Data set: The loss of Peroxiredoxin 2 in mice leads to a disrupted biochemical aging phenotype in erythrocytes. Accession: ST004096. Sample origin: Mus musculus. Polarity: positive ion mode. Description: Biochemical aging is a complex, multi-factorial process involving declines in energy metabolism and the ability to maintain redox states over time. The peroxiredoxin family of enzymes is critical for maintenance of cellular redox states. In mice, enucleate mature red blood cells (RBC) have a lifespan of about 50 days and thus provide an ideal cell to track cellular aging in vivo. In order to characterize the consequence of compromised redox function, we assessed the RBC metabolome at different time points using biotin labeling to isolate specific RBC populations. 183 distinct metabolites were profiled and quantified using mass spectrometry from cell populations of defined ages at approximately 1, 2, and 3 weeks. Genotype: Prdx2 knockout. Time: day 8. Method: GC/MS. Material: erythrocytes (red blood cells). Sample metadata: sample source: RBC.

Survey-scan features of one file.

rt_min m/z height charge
4.30 84.0 7.8e4 -
4.31 57.1 1.9e5 -
4.31 96.1 7.2e4 -
4.32 206.2 9.5e4 -
4.32 295.3 9.1e4 -
4.32 205.3 8.1e4 -
4.33 68.4 7.7e4 -
4.34 206.5 1.4e5 -
4.34 86.1 9.3e4 -
4.34 100.0 1.6e5 -
4.34 129.4 9.7e4 -
4.36 87.6 2.0e5 -
4.36 282.1 7.0e4 -
4.36 56.1 1.4e5 -
4.36 128.6 1.3e5 -
4.36 220.0 1.2e5 -
4.36 205.0 8.1e4 -
4.36 267.1 7.7e4 -
4.36 151.1 6.8e4 -
4.37 57.1 2.5e5 -
4.37 70.0 2.0e5 -
4.37 129.1 2.0e5 -
4.37 175.1 1.9e5 -
4.37 203.2 1.8e5 1
4.37 89.0 1.7e5 -
4.37 60.1 1.5e5 -
4.37 218.1 1.4e5 -
4.37 100.2 1.4e5 -
4.37 135.0 1.0e5 -
4.37 51.1 1.0e5 -
4.37 52.9 9.1e4 -
4.37 65.0 9.1e4 -
4.37 86.2 8.7e4 -
4.37 105.0 8.4e4 -
4.37 142.9 8.1e4 -
4.37 186.3 8.1e4 -
4.37 194.2 7.6e4 -
4.37 104.1 6.6e4 -
4.37 50.4 9.0e4 -
4.37 114.0 8.3e4 -
4.37 94.1 7.6e4 -
4.37 99.1 6.7e4 -
4.38 205.5 7.4e4 -
4.38 280.5 6.6e4 -
4.39 78.1 6.6e4 -
4.40 187.7 7.0e4 -
4.40 117.2 7.8e4 -
4.41 267.2 7.9e4 -
4.41 133.3 6.9e4 -
4.41 52.1 7.0e4 -
4.43 143.2 6.6e4 -
4.43 132.9 1.4e5 -
4.44 208.2 1.6e5 -
4.45 170.2 8.0e4 -
4.46 318.3 8.5e4 -
4.46 135.1 8.1e4 -
4.46 68.3 7.4e4 -
4.47 76.2 2.3e5 -
4.47 71.2 2.1e5 -
4.47 180.2 1.8e5 1
4.47 145.8 1.7e5 -
4.47 107.1 1.2e5 1
4.47 130.0 1.0e5 -
4.47 84.1 9.0e4 -
4.47 50.5 6.4e4 -
4.47 87.1 6.3e4 -
4.47 101.9 2.5e5 -
4.47 58.1 2.4e5 -
4.47 69.1 2.2e5 -
4.47 191.1 2.2e5 -
4.47 131.1 2.0e5 -
4.47 70.1 1.8e5 -
4.47 271.5 1.6e5 -
4.47 86.2 1.6e5 -
4.47 189.2 1.6e5 -
4.47 190.2 1.5e5 -
4.47 102.3 1.3e5 -
4.47 57.1 1.3e5 -
4.47 101.1 1.2e5 -
4.47 287.1 1.1e5 1
4.47 144.1 1.0e5 -
4.47 151.1 1.0e5 -
4.47 117.0 1.0e5 -
4.47 177.0 9.9e4 -
4.47 176.2 9.4e4 -
4.47 63.1 8.6e4 -
4.47 88.1 8.5e4 -
4.47 205.9 8.2e4 -
4.47 65.9 7.0e4 -
4.47 218.1 6.5e4 -
4.47 143.2 6.3e4 -
4.47 81.1 6.0e4 -
4.48 225.1 2.5e5 1
4.48 318.1 2.0e5 -
4.48 55.2 8.7e4 -
4.48 99.4 6.3e4 -
4.48 152.2 5.9e4 -
4.48 133.1 1.6e5 -
4.48 209.1 1.2e5 -
4.48 150.6 8.6e4 -
4.52 221.1 6.2e4 -
4.54 209.3 6.5e4 -
4.57 145.9 7.8e4 -
4.59 116.1 7.0e4 -
4.59 265.1 6.4e4 -
4.59 341.1 6.2e4 1
4.60 208.1 1.2e5 -
4.60 96.2 6.3e4 -
4.61 68.4 7.1e4 -
4.61 146.0 9.4e4 -
4.61 66.8 7.0e4 -
4.62 146.5 2.0e5 -
4.62 217.1 1.7e5 1
4.62 66.0 1.6e5 -
4.62 149.1 1.4e5 -
4.62 132.9 1.3e5 -
4.62 99.9 8.4e4 -
4.62 145.4 7.5e4 -
4.63 188.0 1.5e5 -
4.64 208.1 1.7e5 -
4.64 191.3 1.0e5 -
4.64 131.0 9.9e4 -
4.64 190.2 8.3e4 -
4.64 206.1 6.8e4 -
4.65 70.1 9.2e4 -
4.65 89.0 8.4e4 -
4.65 189.2 6.3e4 -
4.66 133.1 1.6e5 -
4.66 163.1 1.5e5 -
4.66 278.2 9.5e4 -
4.66 120.3 6.5e4 -
4.67 209.1 1.1e5 -
4.69 281.1 1.6e5 -
4.70 142.1 1.7e5 -
4.70 203.2 2.3e5 1
4.70 116.1 1.5e5 -
4.70 141.3 1.4e5 -
4.70 87.1 1.1e5 -
4.70 146.0 1.1e5 -
4.70 189.3 1.1e5 -
4.70 187.2 9.5e4 -
4.71 61.0 6.9e4 -
4.71 66.2 6.1e4 -
4.72 281.4 7.0e4 -
4.72 205.6 6.0e4 -
4.73 112.2 1.3e5 -
4.73 125.2 7.2e4 -
4.74 254.5 2.3e5 -
4.74 194.9 2.2e5 -
4.74 144.1 2.0e5 -
4.74 194.0 2.0e5 -
4.74 98.2 1.9e5 -
4.74 82.1 1.8e5 -
4.74 106.3 1.8e5 -
4.74 241.2 1.6e5 -
4.74 118.8 1.4e5 -
4.74 111.1 1.3e5 -
4.74 268.2 7.4e4 -
4.74 110.1 7.4e4 -
4.74 182.2 6.8e4 -
4.74 168.0 6.8e4 -
4.74 174.4 6.6e4 -
4.74 184.2 6.6e4 -
4.74 65.2 6.5e4 -
4.74 210.2 6.2e4 1
4.74 173.9 6.1e4 -
4.74 123.9 5.9e4 -
4.74 68.0 2.5e5 -
4.74 145.2 2.3e5 -
4.74 53.1 2.3e5 -
4.74 168.9 2.2e5 -
4.74 62.1 2.0e5 -
4.74 194.6 1.8e5 -
4.74 64.0 1.8e5 -
4.74 103.1 1.8e5 -
4.74 135.2 1.7e5 -
4.74 185.1 1.6e5 1
4.74 67.1 1.6e5 -
4.74 90.1 1.6e5 -
4.74 52.1 1.5e5 -
4.74 193.2 1.4e5 -
4.74 142.1 1.3e5 -
4.74 80.2 1.3e5 -
4.74 146.2 1.3e5 -
4.74 101.1 1.2e5 -
4.74 191.2 1.2e5 -
4.74 108.1 1.2e5 -
4.74 89.1 1.2e5 -
4.74 253.3 1.1e5 -
4.74 134.3 1.1e5 -
4.74 91.1 9.8e4 -
4.74 105.1 9.5e4 -
4.74 109.0 8.9e4 -
4.74 102.1 8.1e4 -
4.74 201.1 6.5e4 1
4.74 141.4 6.0e4 -
4.75 160.3 8.5e4 -
4.75 101.6 7.0e4 -
4.76 190.5 2.0e5 -
4.76 218.2 1.2e5 -
